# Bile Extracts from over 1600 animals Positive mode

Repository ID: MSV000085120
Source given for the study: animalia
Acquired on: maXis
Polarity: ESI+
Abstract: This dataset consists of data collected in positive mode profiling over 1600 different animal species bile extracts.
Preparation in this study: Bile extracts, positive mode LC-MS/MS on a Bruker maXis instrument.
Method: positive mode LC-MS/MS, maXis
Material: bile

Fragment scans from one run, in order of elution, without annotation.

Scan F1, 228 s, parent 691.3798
  120.083 <17>
  129.106 <10>
  132.109 <5>
  136.077 <6>
  171.109 <5>
  183.149 <31>
  184.157 <7>
  187.109 <100>
  188.113 <6>
  197.135 <5>
  211.148 <25>
  212.162 <5>
  215.139 <9>
  227.175 <5>
  229.111 <4>
  235.106 <7>
  237.126 <5>
  263.103 <6>
  267.152 <20>
  295.143 <40>
  296.122 <5>
  296.151 <5>
  376.185 <7>
  392.198 <16>
  393.215 <5>
  397.242 <8>
  477.269 <5>
  554.207 <8>

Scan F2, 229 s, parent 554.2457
  120.086 <20>
  136.070 <9>
  136.082 <11>
  166.086 <9>
  169.098 <9>
  183.146 <14>
  185.161 <9>
  187.146 <13>
  197.129 <11>
  199.182 <20>
  201.125 <7>
  203.107 <9>
  211.147 <20>
  213.164 <31>
  215.135 <29>
  216.142 <14>
  227.180 <19>
  229.136 <18>
  233.163 <8>
  242.190 <8>
  245.193 <8>
  326.239 <8>
  500.214 <15>
  501.217 <10>
  518.223 <12>
  519.246 <9>
  536.222 <16>
  554.245 <100>

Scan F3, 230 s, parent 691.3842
  120.080 <16>
  136.080 <17>
  137.080 <8>
  183.150 <25>
  185.077 <6>
  185.135 <15>
  187.109 <100>
  188.112 <10>
  197.130 <6>
  201.124 <9>
  211.150 <15>
  217.114 <6>
  227.175 <7>
  245.124 <12>
  267.148 <28>
  268.151 <8>
  284.117 <8>
  288.120 <9>
  295.066 <6>
  295.144 <28>
  358.207 <6>
  365.175 <6>
  377.199 <7>
  392.197 <19>
  397.249 <9>
  505.274 <7>
  671.287 <6>
  689.291 <7>

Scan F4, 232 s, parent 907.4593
  120.081 <10>
  167.057 <14>
  183.154 <13>
  187.110 <100>
  188.113 <10>
  211.147 <17>
  217.087 <33>
  225.036 <18>
  239.099 <35>
  240.100 <9>
  244.121 <9>
  299.060 <35>
  301.066 <11>
  314.131 <11>
  346.149 <9>
  355.072 <29>
  356.073 <11>
  358.201 <10>
  358.990 <9>
  359.032 <26>
  364.148 <38>
  381.223 <10>
  397.233 <19>
  429.085 <27>
  483.218 <10>
  511.201 <10>
  574.281 <9>
  579.274 <11>

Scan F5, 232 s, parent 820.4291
  120.082 <16>
  136.080 <9>
  167.051 <13>
  167.119 <8>
  183.150 <17>
  187.109 <100>
  197.130 <11>
  203.106 <10>
  211.145 <12>
  213.163 <9>
  215.143 <12>
  240.170 <9>
  245.130 <12>
  246.142 <9>
  249.117 <12>
  262.155 <8>
  277.119 <26>
  299.068 <11>
  303.057 <8>
  402.208 <9>
  420.195 <13>
  425.188 <13>
  429.187 <10>
  462.269 <9>
  477.260 <11>
  544.232 <9>
  560.282 <9>
  606.347 <9>

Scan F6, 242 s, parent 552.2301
  110.077 <5>
  120.086 <5>
  126.020 <6>
  129.105 <7>
  130.085 <6>
  136.078 <12>
  147.116 <6>
  148.009 <15>
  169.133 <5>
  181.095 <7>
  225.079 <5>
  225.126 <5>
  235.124 <7>
  245.112 <7>
  264.146 <5>
  298.161 <11>
  336.241 <5>
  393.258 <5>
  411.252 <8>
  460.246 <5>
  478.259 <5>
  500.259 <7>
  501.249 <5>
  518.250 <13>
  534.219 <13>
  535.231 <8>
  536.271 <7>
  552.232 <100>

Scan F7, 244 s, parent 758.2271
  114.068 <13>
  120.082 <19>
  136.085 <9>
  149.048 <11>
  167.055 <26>
  209.116 <18>
  215.141 <10>
  225.048 <22>
  229.116 <11>
  239.091 <56>
  245.132 <13>
  295.091 <9>
  299.063 <100>
  300.063 <19>
  300.148 <9>
  301.053 <12>
  302.153 <13>
  355.072 <25>
  359.028 <61>
  360.025 <16>
  361.042 <13>
  415.029 <21>
  416.040 <14>
  417.231 <10>
  429.084 <15>
  474.991 <9>
  503.101 <14>
  620.210 <9>

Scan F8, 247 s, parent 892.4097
  120.084 <64>
  183.149 <21>
  187.108 <100>
  188.111 <24>
  211.149 <11>
  213.161 <9>
  239.100 <11>
  299.064 <16>
  302.156 <12>
  305.109 <8>
  326.247 <8>
  342.172 <8>
  355.066 <8>
  357.089 <8>
  359.029 <13>
  374.185 <8>
  377.099 <7>
  397.239 <14>
  438.230 <7>
  496.050 <8>
  496.099 <8>
  496.158 <22>
  514.280 <8>
  520.249 <8>
  546.306 <8>
  549.241 <10>
  593.214 <30>
  594.216 <13>

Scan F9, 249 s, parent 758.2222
  120.084 <12>
  147.113 <14>
  167.057 <30>
  169.102 <14>
  187.092 <11>
  190.129 <10>
  197.135 <13>
  223.070 <12>
  225.038 <16>
  226.047 <12>
  227.180 <12>
  239.094 <69>
  240.084 <11>
  245.118 <10>
  281.046 <23>
  285.005 <14>
  299.060 <100>
  300.064 <24>
  301.063 <16>
  355.063 <25>
  357.062 <10>
  359.024 <62>
  360.030 <29>
  361.038 <20>
  415.039 <29>
  416.042 <14>
  429.086 <22>
  755.358 <10>

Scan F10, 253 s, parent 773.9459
  319.242 <3>
  337.251 <17>
  338.255 <5>
  462.265 <100>
  463.269 <29>
  464.267 <9>
  480.276 <45>
  481.279 <14>
  482.279 <4>
  498.286 <29>
  499.288 <10>
  500.288 <3>
  516.298 <10>
  517.300 <3>

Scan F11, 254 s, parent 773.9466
  319.242 <3>
  337.251 <17>
  338.257 <4>
  462.266 <100>
  463.269 <30>
  464.267 <9>
  480.276 <41>
  481.279 <13>
  482.279 <4>
  498.287 <26>
  499.291 <8>
  500.289 <3>
  516.299 <9>
  517.299 <3>

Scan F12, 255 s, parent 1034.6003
  319.241 <2>
  337.251 <13>
  338.256 <4>
  462.266 <100>
  463.269 <32>
  464.267 <9>
  480.276 <49>
  481.280 <16>
  482.278 <5>
  498.286 <32>
  499.291 <10>
  500.287 <3>
  516.297 <12>
  517.302 <4>
  1031.595 <6>
  1032.600 <4>
